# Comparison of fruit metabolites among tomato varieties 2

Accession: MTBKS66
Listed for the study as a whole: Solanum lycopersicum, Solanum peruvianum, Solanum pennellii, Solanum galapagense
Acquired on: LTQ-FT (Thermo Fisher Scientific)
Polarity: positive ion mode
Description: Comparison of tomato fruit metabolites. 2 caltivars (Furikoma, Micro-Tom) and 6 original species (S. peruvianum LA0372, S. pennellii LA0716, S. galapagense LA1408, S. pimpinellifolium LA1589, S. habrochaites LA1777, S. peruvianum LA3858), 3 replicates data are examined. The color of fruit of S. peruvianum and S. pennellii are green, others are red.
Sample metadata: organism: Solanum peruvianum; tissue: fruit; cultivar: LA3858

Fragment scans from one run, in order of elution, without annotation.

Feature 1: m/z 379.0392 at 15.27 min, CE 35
310.9953	100
310.0082	31
361.1273	5

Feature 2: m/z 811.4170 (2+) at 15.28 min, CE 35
736.7952	100
680.3754	78
737.5853	40
1165.4993	20
722.8391	18
788.2748	17
666.5791	14
793.6376	13
788.9374	12
728.1435	9
1222.5339	9
1166.5204	8
1066.5819	8
1164.4775	7
723.5195	6
665.8303	5
1065.4053	5
681.4068	5
802.2186	4
1223.5935	4
995.5154	4
994.4733	3
794.3994	3
308.2645	3
1067.5342	3
1221.6960	3
672.0508	2
456.2267	2

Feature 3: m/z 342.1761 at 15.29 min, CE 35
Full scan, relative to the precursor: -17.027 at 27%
162.9436	100
180.0303	59
117.0887	28
324.3552	18
274.0159	15
325.0051	10
127.0746	8
332.9925	2
297.0928	1
306.0693	1
304.8482	1

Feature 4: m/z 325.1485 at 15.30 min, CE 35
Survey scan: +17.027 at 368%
269.1662	100
268.1222	39
163.1046	14
307.1805	9
282.0980	5
288.7280	3
316.1238	3
144.9368	2
213.2162	2
212.2187	2
271.0270	2
308.2400	2
279.0414	1

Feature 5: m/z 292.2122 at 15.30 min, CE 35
274.1753	100
212.2325	42
230.2303	38
256.2308	23
238.2106	6
194.2089	2
211.0643	1

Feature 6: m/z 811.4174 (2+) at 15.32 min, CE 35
736.9382	100
680.4030	50
788.4473	16
1165.4995	15
723.0546	14
793.6025	10
666.1454	9
1166.5253	6
1066.5011	6
1164.4783	6
1222.5726	5
737.9108	4
727.8936	3
1065.5571	3
995.4790	3
794.3897	3
681.4637	2
1221.5291	2
666.9244	2
802.0927	2
1359.6244	2
671.8474	2
1067.4037	2
439.2408	2
764.3367	2
308.2347	2
789.4407	1
994.4196	1

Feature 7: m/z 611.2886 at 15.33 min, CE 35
450.2346	100
399.2422	74
449.2288	63
398.2283	62
579.2691	40
397.1768	32
448.2114	17
370.2872	13
438.1843	12
195.1902	12
367.2623	11
196.1091	7
437.1542	7
366.3123	7
236.2255	6
593.2101	5
369.2208	5
436.1689	5
197.1514	5
594.2886	5
365.2253	5
237.2132	4
368.3439	3
435.1275	3
338.1799	3
415.2230	3
174.2016	3
578.0629	2

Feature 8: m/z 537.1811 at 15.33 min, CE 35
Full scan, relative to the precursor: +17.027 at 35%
494.4868	100
488.6758	26
469.4661	16
518.9664	9
525.6783	6
512.6251	6
408.4983	5
445.6624	5
426.7587	4
506.4906	4
482.3995	2
488.0238	2
516.6735	2
483.9902	2
471.4797	1
473.5104	1
519.8028	1
527.3954	1
213.1864	1
355.9382	1
411.4836	1

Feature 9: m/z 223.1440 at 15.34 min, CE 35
177.1131	100
205.1100	98
207.1259	74
153.1429	63
195.1422	57
152.0599	38
187.0926	23
159.0364	22
137.1034	13
147.0373	13
181.1644	10
182.2008	8
163.1851	8
191.1219	8
188.0586	8
196.8365	8
206.2471	8
148.9556	6
166.1726	5
86.0246	5
167.1064	5
157.1547	5
109.0257	5
199.8356	4
217.2375	4
192.1091	4
165.1847	4
96.8899	4

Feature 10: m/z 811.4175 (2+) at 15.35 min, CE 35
737.0753	100
680.3904	56
736.4230	17
788.3514	16
1165.5397	15
666.4299	15
722.8896	13
793.5826	11
789.0062	9
1164.6708	9
728.2401	7
1222.5110	7
723.5594	6
1066.4473	6
1166.4556	5
1065.3997	3
801.8843	3
995.5308	3
1223.5176	3
681.3659	3
794.4708	2
1359.7190	2
1067.5210	2
802.5761	2
994.4489	2
456.3061	2
308.2259	2
1221.4714	2

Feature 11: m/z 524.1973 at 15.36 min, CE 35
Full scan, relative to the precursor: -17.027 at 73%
183.1195	100
327.0602	80
308.9687	16
506.3243	11
362.0364	7
515.2000	7
488.8223	7
213.2401	7
165.0923	6
291.1729	6
509.4927	6
443.8436	5
163.1738	4
203.1397	3
434.1788	3
273.0690	3
395.9081	3
467.3475	3
452.9676	2
486.0867	2
496.3245	2
164.0951	2
399.2433	2
375.2873	2
390.3051	1
353.1335	1
507.1463	1
436.9755	1

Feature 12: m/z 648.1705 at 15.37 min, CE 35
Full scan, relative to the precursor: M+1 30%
630.0529	100
612.1322	62
594.0753	23
501.0949	17
486.1204	14
576.2223	12
528.1481	10
468.0952	10
483.0464	9
264.1143	7
393.1144	6
519.0818	6
447.1626	6
573.2487	4
465.1072	4
527.4666	3
550.1198	3
555.2737	2
339.0681	2
399.0734	2
422.9685	2
324.1982	1
630.7730	1
381.1467	1
274.0977	1
211.1504	1
357.1033	1
236.1408	1

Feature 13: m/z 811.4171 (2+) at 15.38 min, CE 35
736.7969	100
680.2151	52
737.5612	37
788.5072	29
1165.4860	21
681.0068	19
666.2584	17
722.8278	15
793.6022	13
1166.5382	10
728.0455	10
1066.4313	10
1164.4807	9
1222.6163	8
667.0092	6
995.5024	5
1065.4329	5
723.7514	4
1221.6355	4
1223.6462	4
794.4714	4
994.4431	3
802.1174	3
671.5162	3
1067.6074	3
308.2806	3
780.1104	2
657.9105	2

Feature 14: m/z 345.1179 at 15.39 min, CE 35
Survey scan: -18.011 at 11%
263.1573	100
327.0263	68
331.7244	36
328.2024	25
336.4016	23
277.0372	22
147.1310	20
272.8431	15
215.1929	13
301.0259	12
277.6969	11
228.1257	11
251.2618	11
322.6924	10
265.0984	10
276.2073	9
257.1719	8
303.7220	7
201.1923	7
195.1361	7
315.1783	7
166.1591	7
165.1157	7
271.0988	6
309.0027	6
316.1907	5
238.9224	5
335.7922	5

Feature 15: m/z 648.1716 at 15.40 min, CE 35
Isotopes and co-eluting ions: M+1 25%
630.0757	100
612.1141	67
594.0511	20
501.0237	14
576.0755	11
486.0714	10
528.2477	9
468.1271	8
483.0125	7
393.1782	5
264.0746	4
573.1551	4
519.1332	4
447.1425	4
465.1802	3
537.0419	3
549.9925	2
527.4259	2
510.1148	2
339.0165	2
555.1262	2
381.0581	1
532.2917	1
357.0319	1
398.8365	1
364.1279	1

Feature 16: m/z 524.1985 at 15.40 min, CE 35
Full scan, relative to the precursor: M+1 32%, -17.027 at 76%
183.0578	100
326.9374	52
309.0494	27
505.8924	23
488.7259	19
515.1550	13
165.0867	12
362.2697	11
434.2341	11
480.2387	8
343.3104	8
213.1295	8
448.6666	7
481.0212	7
482.3154	6
506.7222	6
399.1660	6
452.4965	5
494.5718	5
367.2094	5
463.5045	4
460.6771	4
471.0081	4
493.6636	4
418.2961	4
283.8055	4
432.2364	3
395.1712	3

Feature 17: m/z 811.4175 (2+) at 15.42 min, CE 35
736.7887	100
680.2442	55
737.4487	34
1165.5439	19
788.3508	16
680.9846	15
666.2545	15
793.9495	11
722.8431	11
1164.6981	9
789.0298	8
1222.5740	7
1066.4424	6
728.0956	6
1166.5050	5
1221.5909	4
667.0751	4
1065.4376	4
802.0190	4
723.4556	3
995.5460	3
793.2929	3
994.4238	3
1223.5203	3
456.3144	2
308.2267	2
439.1264	2
671.7728	2

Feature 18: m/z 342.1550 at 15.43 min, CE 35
273.9752	100
280.1666	68
180.1814	68
251.8318	32
324.1885	28
251.1406	25
163.1903	16
314.2892	9
333.6905	7
297.1347	7
325.2336	6
332.9995	6
261.0858	5
320.3019	5
306.1130	5
296.0453	4
274.8317	4
309.9840	4
138.0876	4
307.3614	4
249.2796	3
278.1935	2
265.2202	2
269.9643	2
117.0510	2
322.0699	2
318.8879	2
194.0395	2

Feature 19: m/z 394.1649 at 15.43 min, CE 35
265.0882	100
248.1637	36
319.1530	10
230.0720	9
376.2672	6
162.0989	5
247.0963	4
130.1512	2

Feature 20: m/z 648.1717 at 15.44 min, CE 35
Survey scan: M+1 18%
630.0724	100
611.9944	52
594.0574	27
486.1437	13
468.0621	9
501.0186	7
483.1884	6
576.1725	4
264.1438	3
528.2706	3
465.1229	3
393.0909	3
446.9581	3
573.0338	2
519.1569	2
550.1342	2
582.0442	1
630.7489	1
357.1211	1
510.0475	1
537.0887	1
339.1699	1

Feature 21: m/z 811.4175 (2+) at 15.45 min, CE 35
736.7718	100
680.6675	48
737.4792	30
680.0284	24
788.5190	21
1165.5621	17
666.4146	16
722.9863	12
793.5554	10
1164.5300	8
1066.4844	8
1222.5846	8
1166.5347	6
728.0416	6
1065.4939	4
794.5615	4
1223.5076	4
995.3475	3
1221.5444	3
802.5329	3
671.8374	3
308.3323	2
421.1129	2
994.4051	2
1067.4255	2
658.2244	2
682.3211	2
456.3156	1

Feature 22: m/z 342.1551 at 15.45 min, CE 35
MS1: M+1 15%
180.2261	100
273.9908	76
324.0721	26
280.1836	20
332.9368	16
162.8280	8
252.2324	8
260.9496	7
297.0042	6
279.1624	6
306.2000	6
320.1566	5
171.1594	5
310.1025	4
325.0647	4
129.1690	3
268.9203	3
275.2888	3
296.1795	3
148.1225	3
277.9491	3
137.9956	3
143.9924	3
333.6876	2
289.0481	2
297.9321	2
314.1416	2
143.1830	2

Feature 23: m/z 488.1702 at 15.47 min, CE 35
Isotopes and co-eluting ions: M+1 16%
308.1146	100
179.0675	7
181.1558	5
359.0215	3
162.0978	2
233.1601	1

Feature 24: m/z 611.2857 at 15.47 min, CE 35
450.1863	100
399.2134	81
449.2245	61
398.2285	60
579.3240	47
397.2355	33
448.3411	19
195.0278	12
438.2162	11
367.2383	10
370.1839	10
368.2245	10
366.2304	9
196.0234	8
437.0976	8
369.2119	7
436.2232	6
236.1718	6
593.2014	5
237.2768	5
365.2332	4
435.1880	3
414.7828	3
197.2419	3
238.2258	3
594.2551	3
225.2873	2
224.2322	2

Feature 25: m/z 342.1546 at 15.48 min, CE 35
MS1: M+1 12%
274.0520	100
180.1799	77
324.1667	22
280.0711	14
332.9966	13
252.2181	11
163.0172	7
319.8138	7
278.0381	6
297.3407	6
306.1891	6
325.1286	4
138.0636	4
272.0800	3
184.9371	3
279.1098	3
307.0365	3
280.7336	3
333.8220	3
296.1721	3
314.2753	2
293.1449	2
192.1849	2
253.1760	2
329.7306	2
117.1435	2
159.9793	2
127.1209	2

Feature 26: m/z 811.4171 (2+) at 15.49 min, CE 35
736.7644	100
680.1763	51
737.5438	34
788.5132	20
680.9115	18
1165.5585	18
722.8199	14
666.2048	13
1164.6250	11
793.5666	10
1066.4216	9
1222.5151	8
728.1169	6
1166.5144	6
667.0185	5
1065.3904	4
794.4708	3
1223.5916	3
308.3210	3
723.4792	3
995.4167	3
1221.5002	3
994.4895	2
729.0659	2
1359.5389	2
671.6859	2
1137.5524	2
1067.5828	2

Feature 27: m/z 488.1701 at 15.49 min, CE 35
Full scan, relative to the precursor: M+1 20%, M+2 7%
308.1067	100
179.0484	7
181.1866	5
358.8902	3
162.1513	2
233.1454	2

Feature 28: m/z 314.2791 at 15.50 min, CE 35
297.2993	100
240.2339	19
257.3233	9
226.2469	8
279.2632	7
222.1671	7
286.0972	4
243.2984	2
248.1544	2
112.1408	2
271.8862	1

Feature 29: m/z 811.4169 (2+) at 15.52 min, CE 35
736.7713	100
680.2773	59
737.5144	35
788.5714	23
1165.5702	22
722.8177	14
666.1528	14
681.0528	14
794.1169	9
1164.5249	8
1222.4846	8
1066.4613	7
723.6263	6
1166.5415	6
1065.5022	6
667.0320	5
802.2427	5
728.4769	5
1221.4484	3
1223.4808	3
995.6602	3
1067.4559	3
793.3379	3
727.7506	2
308.2263	2
611.5461	2
1359.6234	2
456.2031	2

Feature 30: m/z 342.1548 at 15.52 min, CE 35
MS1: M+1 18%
274.1063	100
180.1559	42
324.2249	18
280.0081	13
314.0413	8
306.2200	7
325.0991	7
332.9243	6
326.1978	5
278.2397	4
319.8824	4
138.0180	4
240.1913	3
239.2714	3
184.9970	3
251.8956	3
330.6513	3
296.0974	3
252.8558	3
270.1405	3
329.8737	3
272.7112	2
199.1423	2
333.7594	2
236.1192	2
280.9898	2
315.0153	2
144.0310	2

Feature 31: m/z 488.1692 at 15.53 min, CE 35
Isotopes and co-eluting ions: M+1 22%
308.0877	100
179.1408	7
181.1825	5
358.9095	4
233.0487	2
162.1270	2
470.1878	2
290.2058	1

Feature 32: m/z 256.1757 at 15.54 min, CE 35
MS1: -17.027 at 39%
239.0831	100
238.2234	10
247.2746	8
220.2361	3
215.1574	3
152.0152	3
210.1503	2
233.1087	2
211.9458	1
191.1260	1
228.1345	1

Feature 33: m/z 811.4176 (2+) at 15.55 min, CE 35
736.8093	100
680.2502	52
737.4921	41
1165.5742	18
788.3928	18
680.9928	17
722.7861	14
793.6697	13
666.1738	12
1164.6506	11
1222.5822	10
723.4425	8
789.1379	7
1166.4766	7
728.1010	7
1066.5232	7
1065.5612	6
802.1856	5
667.0493	5
1221.4993	5
995.4896	4
794.6250	4
994.4253	4
308.1914	3
1067.5400	3
439.1514	2
671.9143	2
1223.6193	2

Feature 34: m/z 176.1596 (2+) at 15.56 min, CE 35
167.6877	100
203.2630	21
149.1481	8
121.1100	2
159.2039	2
93.1690	1
107.1383	1

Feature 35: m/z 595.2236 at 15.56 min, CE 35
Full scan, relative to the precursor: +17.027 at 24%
434.1552	100
397.0288	39
383.2592	34
510.6245	21
577.0509	21
563.3627	20
312.2848	19
433.1167	18
578.0455	17
522.2288	13
513.4742	13
415.5100	12
557.3013	11
411.7420	10
422.0593	10
342.8359	9
490.3249	7
530.3546	7
391.0534	7
195.0848	7
558.1651	7
320.0789	6
476.7147	6
368.0152	6
518.1513	6
296.8627	6
363.0134	5
347.0267	5

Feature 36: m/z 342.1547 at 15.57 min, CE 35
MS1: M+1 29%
274.0957	100
324.0840	26
333.2633	19
180.1410	17
335.7779	9
295.9953	8
280.2242	7
254.9698	6
252.1539	6
326.3981	5
278.2906	5
306.0149	5
325.0375	5
289.0014	5
319.7595	4
329.7557	4
314.1695	4
284.9859	4
298.0418	3
268.1052	3
300.3106	3
261.1035	3
310.2458	3
281.1217	3
203.1475	3
304.9012	2
166.2107	2
151.1905	2

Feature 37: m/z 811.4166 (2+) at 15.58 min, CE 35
736.7661	100
680.2113	44
737.4636	33
680.9781	20
788.5007	18
1165.5392	17
666.2698	15
793.6923	11
722.8015	10
1164.6842	8
728.0477	8
1222.5470	7
1066.4207	6
1166.5352	5
1223.5264	5
1221.5354	5
995.5818	4
723.5517	4
802.2781	4
308.2751	4
794.6191	3
666.9625	3
1065.3191	3
994.6385	3
1067.3577	2
728.8441	2
538.2429	2
789.4315	2

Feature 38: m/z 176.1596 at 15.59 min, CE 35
149.0999	100
121.0064	25
107.0768	14
83.1049	7
158.0574	7
105.1188	3
130.1500	2

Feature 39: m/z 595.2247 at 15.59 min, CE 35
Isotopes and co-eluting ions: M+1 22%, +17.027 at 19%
577.2997	100
434.2653	77
383.1872	74
397.1858	32
417.7394	29
563.5687	24
420.2291	23
530.4250	22
195.1359	22
541.4183	21
529.1359	19
351.2058	19
564.9921	17
415.0917	17
534.1465	15
401.8911	15
585.9263	15
312.3267	14
433.3155	13
390.8612	13
514.2316	13
578.3825	11
474.4709	11
482.4241	10
354.3405	10
451.5112	10
379.2335	9
509.5435	9

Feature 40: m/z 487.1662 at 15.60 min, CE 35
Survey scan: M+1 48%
325.0373	100
163.1317	97
469.2481	84
477.9398	74
443.0873	56
433.2313	47
470.3951	45
307.2372	35
400.3759	33
441.0331	29
228.1423	28
412.2309	26
404.7216	26
308.2545	26
406.3484	20
311.1866	19
420.8055	18
398.8105	17
145.0114	17
412.9234	17
466.8928	17
429.8040	15
274.2099	15
289.0338	14
259.2282	13
454.7418	13
454.1230	12
339.8443	12

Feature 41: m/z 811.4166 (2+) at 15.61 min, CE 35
736.7845	100
680.2395	51
737.4527	32
788.4896	24
1165.5463	18
681.0155	17
722.9637	16
793.6288	13
1164.6172	12
666.2244	10
1066.5002	8
1222.5508	6
1166.4760	5
802.1092	4
1065.5011	3
1223.4629	3
666.9979	3
1221.6965	3
308.2350	3
727.8769	3
995.4993	2
728.6350	2
780.1971	2
1359.5660	2
994.6220	2
794.5642	2
456.2355	2
789.3850	2

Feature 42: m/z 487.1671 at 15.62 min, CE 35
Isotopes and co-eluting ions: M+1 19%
325.0341	100
163.0985	48
469.3764	42
443.0340	23
429.8880	20
478.3234	19
228.1568	14
400.2670	11
355.3459	11
451.1840	11
427.3760	11
471.9299	10
395.4869	10
397.4057	9
438.1680	9
441.0345	8
477.5560	8
384.0384	8
394.8352	8
443.6633	8
464.7269	7
398.4437	7
181.1162	6
473.2911	6
307.2488	6
339.9849	6
372.1242	6
325.8397	5

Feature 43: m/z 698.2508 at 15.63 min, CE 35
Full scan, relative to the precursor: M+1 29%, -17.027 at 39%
566.1434	100
681.3696	90
325.1315	88
486.3815	79
679.8937	73
616.4782	60
460.0364	59
550.1517	55
663.4435	54
545.4561	49
536.2225	47
600.5029	45
599.1262	43
604.2244	37
549.1072	32
670.1947	31
472.6672	26
466.7754	26
518.9696	26
289.1703	25
533.3269	24
368.9000	24
510.0184	24
338.9953	23
393.2319	19
574.1834	18
450.6667	18
583.4892	17

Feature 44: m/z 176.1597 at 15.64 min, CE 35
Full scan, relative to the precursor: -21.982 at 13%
149.1147	100
121.1573	24
158.0265	21
130.1386	6
131.1408	5
68.9739	4
135.0859	4
105.0848	2
104.0960	1

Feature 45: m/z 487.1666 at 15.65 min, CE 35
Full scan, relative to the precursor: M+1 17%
324.9871	100
163.1728	53
469.2577	19
341.0844	15
429.4155	12
478.0832	11
443.0638	11
468.3903	11
372.1390	11
460.2993	10
274.2863	9
288.9419	9
271.0602	8
420.5002	8
362.4171	8
400.4889	8
475.4782	7
448.8586	7
416.4110	6
320.7136	6
303.0011	6
245.2323	5
398.3049	5
375.3396	5
426.5203	5
444.0059	5
147.1859	4
325.6655	4

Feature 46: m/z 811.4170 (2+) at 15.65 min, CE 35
736.7329	100
680.1948	60
737.4478	42
788.4818	28
1165.5513	20
680.9115	20
722.8466	15
666.1533	15
1222.5110	9
1166.5214	8
794.0710	8
666.8572	8
1066.4128	8
728.0895	8
1164.5352	8
723.4993	6
793.3300	5
1221.5460	4
1223.6647	4
802.1962	4
1065.4208	4
538.3770	3
308.1306	3
1067.4800	3
995.4420	3
789.4631	3
994.3492	2
1359.6168	2

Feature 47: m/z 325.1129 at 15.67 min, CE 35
268.2109	100
269.2750	47
163.0591	20
308.2202	19
307.1404	12
145.0397	4
270.9203	4
288.9340	4
212.0652	4
191.1806	3
192.1821	3
282.1247	2
190.1336	2
127.0786	2
316.3355	2
223.9476	2

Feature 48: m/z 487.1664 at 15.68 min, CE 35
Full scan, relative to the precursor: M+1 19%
325.0025	100
163.0318	64
341.0422	23
469.4617	21
451.2491	15
475.0880	13
427.7418	12
475.7384	11
440.7839	11
442.7384	10
443.8222	10
452.0056	10
400.2256	9
426.2667	8
448.8618	8
381.1625	8
358.4408	8
478.2809	8
398.0276	8
271.0269	7
285.2417	7
461.5475	7
430.7265	7
436.9020	6
175.8883	6
454.3707	6
415.2911	5
183.2322	5

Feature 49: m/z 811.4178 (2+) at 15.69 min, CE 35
736.8088	100
680.2468	49
737.5078	24
788.4809	24
1165.5236	15
723.0460	15
666.1718	12
680.9566	11
793.6467	8
1166.5774	7
1222.5352	7
1164.4652	7
1066.4692	7
1065.4775	6
728.1828	5
666.9327	4
794.6534	4
1221.5494	3
308.1930	2
727.2068	2
780.4458	2
994.4483	2
995.3929	2
1067.4822	2
610.2682	2
1223.5498	2
728.9869	1
539.3262	1

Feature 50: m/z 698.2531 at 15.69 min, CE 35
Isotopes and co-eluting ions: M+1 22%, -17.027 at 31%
324.8450	100
624.9352	43
681.2305	34
648.5759	28
680.0898	26
482.3376	26
575.1349	25
504.2805	24
475.2012	22
486.9768	20
688.6924	20
507.0953	19
326.1990	16
492.4905	16
620.8948	16
536.2593	15
636.2946	15
663.4149	14
624.1724	14
664.4423	13
493.2358	13
470.2819	13
510.2198	12
524.0566	12
450.2399	12
583.5272	12
644.2955	12
471.0895	11

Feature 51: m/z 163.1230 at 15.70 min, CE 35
145.1015	100
107.0309	67
135.0236	16
142.0609	14
122.1286	8
131.1324	8
154.1337	7
139.8621	5
126.9284	4
117.1385	4
121.1180	3
150.9530	3
101.0845	3
132.0742	3
141.1046	2
